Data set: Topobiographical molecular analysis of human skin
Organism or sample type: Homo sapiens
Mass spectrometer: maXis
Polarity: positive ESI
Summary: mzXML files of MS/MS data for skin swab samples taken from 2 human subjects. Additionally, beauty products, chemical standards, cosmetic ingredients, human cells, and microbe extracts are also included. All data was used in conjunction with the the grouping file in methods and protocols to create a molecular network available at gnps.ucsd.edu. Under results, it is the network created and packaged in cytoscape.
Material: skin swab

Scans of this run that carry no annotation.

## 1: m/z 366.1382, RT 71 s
118.065 27
161.061 23
230.952 25
243.103 36
296.087 32
327.202 25
354.711 23
363.238 22
366.138 100

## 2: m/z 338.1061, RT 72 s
114.109 69
125.099 76
137.132 69
165.090 100
178.978 69
249.112 72
256.035 90
283.026 76
291.895 90
311.187 76

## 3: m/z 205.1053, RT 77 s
115.055 10
117.059 7
118.066 7
130.066 5
144.081 5
146.060 30
147.066 7
159.092 5
188.071 100
189.073 19

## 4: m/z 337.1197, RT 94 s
110.072 92
198.935 81
206.056 100
223.134 73
291.212 81
321.112 58
335.125 81

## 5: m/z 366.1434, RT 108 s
168.023 100
218.927 80
223.136 76
235.247 80
285.273 80
287.078 76
287.122 80
328.159 84
343.762 84

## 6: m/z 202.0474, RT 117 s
104.051 18
115.058 8
131.060 22
131.973 7
132.060 7
133.074 7
134.005 7
149.061 6
175.032 20
202.044 100

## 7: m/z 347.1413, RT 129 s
95.012 7
111.006 7
153.054 19
154.064 9
185.082 100
186.087 22
253.090 9
255.107 7
329.108 8
345.213 7

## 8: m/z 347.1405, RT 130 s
139.039 10
153.056 20
154.065 10
164.080 6
185.081 100
186.083 18
187.088 7
190.077 7
211.069 6
251.094 12

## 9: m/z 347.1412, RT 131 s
110.037 8
125.060 17
133.088 10
153.056 12
154.061 14
155.033 8
170.052 9
178.117 9
185.081 100
212.079 12

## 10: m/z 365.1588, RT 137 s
151.041 56
165.070 56
179.061 56
198.120 58
205.084 75
285.151 56
311.132 58
349.140 100
362.085 61
363.160 94

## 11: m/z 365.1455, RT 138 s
112.086 21
120.063 20
143.121 37
153.071 19
162.073 21
253.082 20
268.856 21
304.169 38
349.113 22
363.161 100

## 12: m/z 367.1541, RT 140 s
117.061 8
120.073 7
183.081 9
208.070 10
298.889 8
309.083 8
327.159 8
343.066 9
365.137 100
367.152 36

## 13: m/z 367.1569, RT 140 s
153.029 8
235.250 8
278.161 9
282.124 8
309.080 10
333.141 8
335.719 8
349.142 11
359.140 9
365.137 100

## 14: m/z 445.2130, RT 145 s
91.057 9
133.086 13
193.089 10
217.122 15
229.113 9
247.132 17
265.141 100
266.146 20
325.192 10
328.178 9

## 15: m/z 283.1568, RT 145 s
105.072 7
107.091 10
117.091 8
131.096 7
187.074 7
242.291 7
263.127 7
265.146 9
281.139 30
283.153 100

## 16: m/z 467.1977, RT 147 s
105.072 87
124.012 83
166.090 91
209.003 96
237.102 83
294.049 91
326.128 100
378.156 83
379.119 100
465.198 100

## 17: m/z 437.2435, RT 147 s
106.054 69
205.104 69
235.089 69
276.046 83
295.073 72
331.044 72
381.706 79
383.179 69
417.249 100
426.219 93

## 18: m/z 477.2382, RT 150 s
133.084 24
177.113 10
221.137 11
265.159 11
267.157 9
295.101 9
415.253 8
459.282 51
460.283 18
477.231 100

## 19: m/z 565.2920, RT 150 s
138.133 9
171.007 8
214.025 9
240.058 10
252.133 8
410.201 11
507.498 9
562.331 10
562.672 9
565.285 100

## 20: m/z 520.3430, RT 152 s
133.083 14
211.099 10
219.103 16
221.140 10
277.103 14
350.105 10
497.808 9
500.276 14
503.306 100
504.310 15

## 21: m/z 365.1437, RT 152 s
124.050 62
129.102 65
131.071 71
209.081 62
228.097 76
232.077 65
234.127 76
293.191 68
357.165 76
363.177 100

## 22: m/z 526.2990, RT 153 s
113.073 58
140.046 81
181.048 75
231.070 61
233.102 64
267.024 61
268.156 61
281.135 100
343.105 72
374.184 69

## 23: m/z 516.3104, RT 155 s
111.041 10
131.066 9
177.111 11
181.046 12
283.158 8
305.162 15
455.248 10
499.276 100
500.281 30
503.306 24

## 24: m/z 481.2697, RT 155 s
134.092 30
137.060 100
163.078 30
167.076 36
180.070 32
194.069 30
255.040 32
301.124 30
315.127 30
478.886 33

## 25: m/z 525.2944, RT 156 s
175.076 5
181.045 6
219.100 5
267.157 6
296.159 4
505.306 6
520.928 5
522.260 16
523.250 7
525.287 100

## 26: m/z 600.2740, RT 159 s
159.075 9
189.092 11
204.082 10
249.113 100
250.116 15
267.124 70
268.126 10
269.132 7
343.151 9
587.330 20

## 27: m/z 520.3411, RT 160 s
133.087 63
177.110 16
219.107 14
221.137 26
267.155 16
353.219 11
415.238 16
503.306 100
504.311 30
507.492 11

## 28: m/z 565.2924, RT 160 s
134.087 34
221.139 33
233.078 34
309.193 44
337.114 46
477.295 46
545.293 39
547.327 73
548.340 43
563.142 100

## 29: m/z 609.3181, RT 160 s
219.101 9
281.073 8
303.049 7
321.071 8
323.146 12
365.134 8
383.035 8
606.222 11
607.233 19
609.311 100

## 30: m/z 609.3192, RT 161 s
120.088 8
265.149 6
267.118 7
295.143 7
337.102 9
365.137 12
366.136 7
425.086 7
607.243 9
609.311 100

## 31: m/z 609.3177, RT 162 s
165.016 54
250.907 48
303.049 44
351.211 44
365.136 100
365.197 48
448.764 52
475.030 44
585.021 54
606.640 46

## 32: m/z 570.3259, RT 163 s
133.086 62
181.051 56
205.061 59
219.099 62
249.113 100
256.073 59
258.075 64
283.097 62
362.173 97
552.517 59

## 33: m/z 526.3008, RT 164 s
123.079 36
132.053 47
152.157 42
181.046 61
192.113 48
221.089 44
267.156 100
283.153 67
372.018 38
377.221 45

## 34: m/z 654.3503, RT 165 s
102.063 79
130.048 58
199.092 63
233.078 58
337.103 100
340.184 63
360.060 61
371.129 61
388.192 58
601.841 63

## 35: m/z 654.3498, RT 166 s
123.079 74
337.105 100
338.164 74
355.201 71
365.148 81
479.274 74
550.123 74
586.268 71
593.637 81
642.153 84

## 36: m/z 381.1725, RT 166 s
93.043 31
116.063 19
121.040 41
123.044 19
177.066 20
181.049 20
191.180 22
363.157 100
364.149 32
365.166 25

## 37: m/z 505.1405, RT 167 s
99.083 85
145.095 89
181.048 85
193.137 89
221.139 100
243.003 89
244.117 85
247.127 89
283.103 93
415.261 93

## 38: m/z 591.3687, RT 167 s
133.085 100
177.111 75
178.119 26
221.137 52
265.165 31
307.155 23
309.190 35
365.128 24
397.256 24
548.338 27

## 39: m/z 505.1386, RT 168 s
138.035 10
141.088 8
181.051 11
191.140 15
195.181 8
210.160 13
211.176 8
253.164 8
485.312 9
505.132 100

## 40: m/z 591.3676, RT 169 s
133.087 100
177.112 64
219.125 11
221.137 27
235.063 21
265.162 27
309.191 23
547.336 13
548.328 12
591.359 71

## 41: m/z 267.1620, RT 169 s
115.054 43
128.060 33
153.096 36
176.043 33
189.141 40
219.103 44
230.128 35
249.110 100
250.113 44
265.139 87

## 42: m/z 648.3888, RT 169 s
96.892 8
135.042 8
221.169 8
251.153 9
337.109 10
437.240 8
468.110 8
631.354 100
632.357 39
633.374 10

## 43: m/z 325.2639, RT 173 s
102.066 15
107.073 32
122.036 11
133.087 15
137.060 18
163.074 45
163.133 100
164.137 17
263.107 15
285.282 18

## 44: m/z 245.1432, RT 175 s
125.096 100
126.095 27
129.089 17
143.108 19
171.102 77
172.106 20
185.117 19
189.114 73
198.186 23
227.131 65

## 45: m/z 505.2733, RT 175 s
109.099 21
135.117 34
156.079 9
193.159 32
211.170 100
212.173 11
227.167 8
267.156 11
373.224 24
497.254 9

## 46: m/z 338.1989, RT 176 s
111.044 25
133.087 57
210.115 59
219.123 32
232.128 25
241.135 59
283.180 24
305.164 24
329.188 100
329.688 31

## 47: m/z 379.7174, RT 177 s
144.079 13
183.114 9
331.171 15
338.196 9
360.208 26
368.722 18
371.198 100
371.698 44
372.206 14
379.714 16

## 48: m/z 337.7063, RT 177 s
133.087 28
166.090 12
177.112 11
210.118 25
232.129 12
318.198 29
318.695 15
329.188 100
329.689 27
330.189 15

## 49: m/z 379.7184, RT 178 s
133.086 13
230.113 14
248.140 16
274.138 12
360.207 18
360.703 25
368.723 20
369.221 13
371.197 100
372.196 15

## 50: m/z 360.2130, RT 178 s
133.086 28
163.076 100
164.078 18
177.108 20
197.108 22
219.124 19
241.135 35
340.716 22
351.199 75
351.701 39

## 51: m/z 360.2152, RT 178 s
133.086 28
163.075 21
177.111 15
188.104 12
219.124 18
340.709 21
341.213 21
349.191 14
351.201 100
351.702 23

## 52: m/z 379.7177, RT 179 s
189.113 19
248.139 100
249.142 22
263.155 11
360.206 28
360.707 23
368.721 14
371.198 71
371.698 44
372.203 17

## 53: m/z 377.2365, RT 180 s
133.087 12
171.102 12
189.113 31
248.140 40
360.208 54
360.712 40
368.721 43
369.219 19
371.198 100
371.700 34

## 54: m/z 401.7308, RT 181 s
211.095 69
212.096 16
245.070 14
382.219 19
390.729 35
391.233 14
393.210 100
393.713 20
394.212 23
401.726 17

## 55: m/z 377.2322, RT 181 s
125.095 20
171.103 44
177.088 10
189.112 100
213.174 9
248.134 9
274.140 9
360.207 22
360.708 17
371.199 23

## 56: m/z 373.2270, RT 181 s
107.085 12
109.101 16
133.098 12
135.116 41
173.133 11
175.149 14
185.115 12
193.160 70
211.169 100
212.175 21

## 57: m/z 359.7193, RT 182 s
133.088 12
163.076 34
166.090 15
210.116 12
340.210 24
340.711 24
348.720 18
349.227 11
351.200 100
351.702 43

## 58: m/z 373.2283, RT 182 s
109.104 39
119.091 16
123.081 13
135.116 67
137.097 15
175.147 22
191.142 23
193.160 37
194.163 17
211.170 100

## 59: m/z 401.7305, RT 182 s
133.087 25
211.096 26
274.138 23
382.221 32
390.731 57
391.232 29
393.209 100
393.711 46
394.214 22
401.727 34

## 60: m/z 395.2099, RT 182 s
122.065 43
133.086 100
252.125 46
259.053 41
263.191 43
349.187 52
370.174 66
375.197 44
377.164 44
393.190 67

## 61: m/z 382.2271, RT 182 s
111.044 20
133.086 34
241.136 30
263.151 19
285.164 19
307.171 19
371.234 21
373.213 100
373.710 35
374.219 21

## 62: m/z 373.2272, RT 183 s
109.102 16
133.087 15
135.117 14
144.076 11
146.093 8
175.150 13
177.114 12
193.159 38
211.170 100
212.171 18

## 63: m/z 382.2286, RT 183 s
133.086 24
177.114 14
210.117 15
241.135 16
263.151 22
285.159 19
371.242 17
373.214 100
373.715 18
374.218 13

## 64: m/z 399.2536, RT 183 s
133.085 12
252.131 8
296.153 8
382.221 75
382.721 24
390.733 66
391.233 31
391.737 8
393.212 100
393.715 31

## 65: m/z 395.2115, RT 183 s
129.056 61
133.087 94
177.111 85
186.090 76
195.120 59
252.124 96
347.164 56
349.188 100
375.200 63
393.195 59

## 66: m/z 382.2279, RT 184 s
133.086 45
177.111 19
197.109 16
219.123 16
241.137 17
263.147 15
285.164 16
362.725 18
373.213 100
373.713 31

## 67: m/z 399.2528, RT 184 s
99.045 9
133.084 13
177.111 15
349.185 15
382.219 39
382.723 47
390.733 32
391.234 30
393.212 100
393.714 20

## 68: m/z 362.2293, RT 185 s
133.087 80
134.088 18
155.099 37
163.074 40
164.080 15
177.113 100
199.126 51
221.139 63
243.151 29
265.167 21

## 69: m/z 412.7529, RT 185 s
113.062 13
133.085 17
207.054 12
241.137 13
305.156 13
381.194 27
381.713 15
392.184 19
404.232 100
404.738 38

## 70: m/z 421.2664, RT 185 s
133.087 13
404.238 31
404.730 14
405.234 12
412.746 56
413.243 35
413.746 12
415.223 100
415.727 30
416.229 12

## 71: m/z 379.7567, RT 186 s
133.087 17
177.116 18
232.132 15
362.224 69
362.725 41
370.736 62
371.238 44
373.214 100
373.715 53
374.217 25

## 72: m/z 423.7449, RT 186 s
252.126 8
391.199 10
404.235 14
412.748 39
413.246 23
413.751 11
415.224 100
415.727 31
416.223 10
421.257 13

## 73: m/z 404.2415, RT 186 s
99.044 27
122.064 23
133.085 50
177.111 38
219.123 39
241.136 34
263.147 45
285.163 24
395.226 100
395.728 68

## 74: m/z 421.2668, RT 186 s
133.085 20
391.190 13
404.232 47
404.738 15
412.745 52
413.244 20
413.748 14
415.224 100
415.726 32
421.261 22

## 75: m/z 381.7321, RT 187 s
133.086 49
155.095 23
177.115 17
199.127 40
221.136 33
243.151 36
362.227 26
371.238 24
373.213 100
373.718 35

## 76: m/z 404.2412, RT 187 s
133.086 49
177.111 25
210.118 17
241.137 27
263.148 48
276.154 17
285.162 27
395.226 100
395.727 48
396.230 28

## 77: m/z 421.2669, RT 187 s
133.086 16
252.127 14
305.164 8
318.165 9
404.234 34
412.747 72
413.244 44
413.745 12
415.226 100
415.723 35

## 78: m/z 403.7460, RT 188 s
133.085 14
188.102 11
384.233 26
384.736 9
392.747 26
393.252 20
395.227 100
395.727 49
396.229 14
401.264 11

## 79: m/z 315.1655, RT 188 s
105.036 14
105.069 14
107.050 100
121.063 9
129.064 11
133.065 55
149.059 37
177.094 12
191.106 12
297.147 12

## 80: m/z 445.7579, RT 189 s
133.086 21
252.127 21
426.248 17
426.745 15
434.760 24
435.257 33
435.759 17
437.237 100
437.740 57
445.752 50

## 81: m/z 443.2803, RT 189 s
233.081 75
234.085 15
426.244 35
426.749 17
434.760 61
435.261 39
435.769 21
437.237 100
437.739 32
443.275 25

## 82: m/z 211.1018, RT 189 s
103.058 3
105.034 52
106.037 7
127.115 3
149.060 100
150.063 19
163.159 3
167.137 5
173.981 3
209.118 5

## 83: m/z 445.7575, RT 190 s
233.078 100
234.082 23
235.086 12
426.243 18
434.762 32
435.259 14
437.235 68
437.740 39
438.240 23
443.273 14

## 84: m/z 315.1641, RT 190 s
107.050 100
125.092 10
133.063 19
134.067 12
149.058 33
151.068 11
191.105 15
214.124 11
237.091 11
271.172 11

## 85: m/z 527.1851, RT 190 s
125.027 14
140.047 18
154.060 12
181.050 100
182.053 14
185.082 26
199.060 19
325.094 16
343.101 28
344.109 12

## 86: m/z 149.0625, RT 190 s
105.034 43
106.035 6
107.932 4
121.029 3
123.119 3
131.980 3
136.999 4
149.060 100

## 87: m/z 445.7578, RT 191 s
133.087 8
233.079 100
234.081 26
235.085 7
426.247 15
426.749 10
434.760 18
435.261 19
437.238 41
437.739 14

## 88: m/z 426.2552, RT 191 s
133.086 37
241.137 22
285.160 21
414.759 19
415.261 30
415.727 18
417.239 100
417.743 41
418.239 27
423.774 20

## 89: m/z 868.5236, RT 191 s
123.046 8
133.065 8
227.023 8
324.206 8
346.044 8
351.991 8
425.119 9
851.491 25
852.486 23
868.513 100

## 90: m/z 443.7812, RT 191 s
233.079 100
234.083 13
426.748 2
434.758 12
435.260 6
435.760 3
437.236 11
437.740 4
438.236 4
443.779 2

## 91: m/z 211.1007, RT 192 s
105.034 30
106.038 4
149.060 100
150.063 12

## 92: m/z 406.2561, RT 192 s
133.085 90
155.099 45
164.104 19
177.111 100
199.125 21
221.138 70
243.150 47
265.167 25
309.189 20
384.238 24

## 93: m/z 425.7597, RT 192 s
133.085 16
221.137 13
406.250 12
414.761 30
415.266 23
417.240 100
417.740 29
418.242 17
423.273 19
425.754 45

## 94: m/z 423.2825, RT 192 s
133.087 17
149.058 22
406.249 55
414.761 100
415.261 49
415.731 14
415.763 18
417.239 83
417.742 29
418.246 14

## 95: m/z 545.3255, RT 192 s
181.050 100
182.052 24
185.084 26
233.081 31
337.105 91
343.103 50
371.222 15
527.181 38
534.293 15
543.794 14

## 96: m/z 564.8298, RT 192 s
133.086 26
545.318 37
553.828 100
554.333 39
554.825 21
556.308 96
556.808 73
557.304 23
562.340 55
562.844 70

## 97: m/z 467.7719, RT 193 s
448.261 22
448.758 14
456.777 63
457.275 50
457.773 21
459.251 100
459.752 66
460.252 18
465.282 43
465.790 19

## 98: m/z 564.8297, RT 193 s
133.086 21
553.830 41
554.332 28
554.833 26
556.310 41
556.813 25
557.307 26
562.348 32
562.843 24
564.822 100

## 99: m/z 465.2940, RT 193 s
133.085 14
448.261 21
448.759 18
449.255 15
456.771 100
457.273 52
457.777 13
459.251 86
459.751 72
460.251 23

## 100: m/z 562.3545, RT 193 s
349.179 25
350.182 23
437.235 37
545.320 25
553.828 100
554.329 49
554.831 37
556.306 64
556.808 55
557.309 25
